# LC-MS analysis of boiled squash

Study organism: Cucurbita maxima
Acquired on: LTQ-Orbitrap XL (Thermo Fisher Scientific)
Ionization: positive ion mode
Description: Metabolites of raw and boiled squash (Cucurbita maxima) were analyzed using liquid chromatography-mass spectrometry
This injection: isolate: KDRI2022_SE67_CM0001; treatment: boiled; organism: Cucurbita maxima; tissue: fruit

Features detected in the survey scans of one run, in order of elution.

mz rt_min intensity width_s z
380.962 4.77 6.9e4 12 -
432.936 4.77 6.7e4 10 -
433.935 4.77 6.6e4 10 -
526.900 4.77 6.6e4 13 -
280.979 4.77 6.2e4 10 -
241.014 4.77 6.2e4 20 -
188.737 4.77 6.1e4 13 -
525.904 4.77 6.0e4 10 -
149.953 4.80 4.7e5 9 -
143.997 4.80 4.1e5 10 -
304.960 4.80 3.2e5 9 -
190.979 4.80 3.1e5 11 -
187.056 4.80 2.4e5 16 -
149.597 4.80 2.0e5 8 -
194.975 4.80 1.5e5 9 -
185.023 4.80 1.1e5 13 -
174.025 4.80 1.1e5 13 -
547.417 4.80 9.6e4 10 -
451.950 4.80 9.5e4 12 -
298.187 4.80 8.6e4 6 -
584.890 4.80 8.4e4 12 -
124.024 4.80 8.1e4 13 -
130.965 4.80 6.8e4 13 -
281.943 4.80 6.6e4 9 -
117.078 4.82 2.5e5 8 -
255.939 4.82 1.8e5 9 -
215.993 4.82 1.5e5 21 -
223.985 4.82 8.6e4 8 -
563.340 4.82 7.8e4 26 -
117.594 4.85 1.0e5 8 -
217.989 4.85 7.3e4 10 -
570.594 4.85 6.0e4 8 -
234.181 4.88 2.6e5 10 -
141.959 4.88 2.3e5 28 -
553.261 4.88 8.9e4 18 3
411.203 4.90 3.7e5 33 2
411.454 4.90 3.2e5 33 -
182.985 4.90 1.9e5 26 -
174.128 4.93 8.7e4 26 -
1148.761 4.93 8.3e4 20 1
